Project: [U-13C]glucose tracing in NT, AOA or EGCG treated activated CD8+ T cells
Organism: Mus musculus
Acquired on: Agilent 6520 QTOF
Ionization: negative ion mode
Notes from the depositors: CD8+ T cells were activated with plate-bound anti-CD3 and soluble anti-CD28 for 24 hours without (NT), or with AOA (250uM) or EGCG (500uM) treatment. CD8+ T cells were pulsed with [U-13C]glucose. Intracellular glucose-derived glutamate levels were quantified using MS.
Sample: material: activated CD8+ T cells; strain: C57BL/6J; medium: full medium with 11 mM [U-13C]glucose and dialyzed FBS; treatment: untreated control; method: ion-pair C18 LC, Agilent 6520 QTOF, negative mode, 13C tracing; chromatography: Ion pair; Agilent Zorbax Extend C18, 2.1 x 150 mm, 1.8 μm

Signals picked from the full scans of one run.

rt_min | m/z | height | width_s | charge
0.06 | 341.004 | 1.6e3 | 9 | -
0.08 | 291.009 | 1.6e3 | 1 | -
0.10 | 276.994 | 1.4e3 | 3 | -
0.10 | 417.010 | 1.1e3 | 31 | -
0.12 | 244.994 | 1.8e3 | 22 | -
0.14 | 251.004 | 1.3e3 | 3 | -
0.14 | 341.001 | 1.3e3 | 4 | -
0.14 | 391.004 | 1.2e3 | 5 | -
0.15 | 276.997 | 1.7e3 | 3 | -
0.16 | 355.012 | 1.3e3 | 1 | -
0.16 | 162.986 | 1.3e3 | 3 | -
0.16 | 246.997 | 1.2e3 | 5 | -
0.17 | 319.000 | 1.5e3 | 2 | -
0.18 | 162.991 | 1.2e3 | 10 | -
0.18 | 437.009 | 1.2e3 | 17 | -
0.19 | 361.000 | 1.5e3 | 17 | -
0.20 | 355.007 | 1.5e3 | 3 | -
0.20 | 228.997 | 1.3e3 | 6 | -
0.22 | 268.999 | 1.3e3 | 9 | -
0.22 | 278.994 | 1.2e3 | 3 | -
0.22 | 264.995 | 1.4e3 | 8 | -
0.22 | 393.008 | 1.2e3 | 4 | -
0.23 | 278.999 | 1.2e3 | 2 | -
0.23 | 401.009 | 1.1e3 | 7 | -
0.23 | 259.001 | 2.0e3 | 47 | -
0.24 | 180.987 | 1.4e3 | 10 | -
0.24 | 325.002 | 1.3e3 | 13 | -
0.25 | 264.997 | 1.4e3 | 4 | -
0.25 | 323.009 | 1.4e3 | 7 | -
0.25 | 375.004 | 1.2e3 | 20 | -
0.26 | 276.997 | 1.6e3 | 11 | -
0.29 | 180.989 | 1.2e3 | 2 | -
0.29 | 244.997 | 1.8e3 | 2 | -
0.29 | 355.007 | 1.5e3 | 18 | -
0.30 | 305.010 | 1.2e3 | 5 | -
0.31 | 291.006 | 1.5e3 | 16 | -
0.31 | 357.002 | 1.3e3 | 12 | -
0.31 | 162.990 | 1.2e3 | 3 | -
0.32 | 301.001 | 1.3e3 | 9 | -
0.32 | 241.006 | 1.6e3 | 5 | -
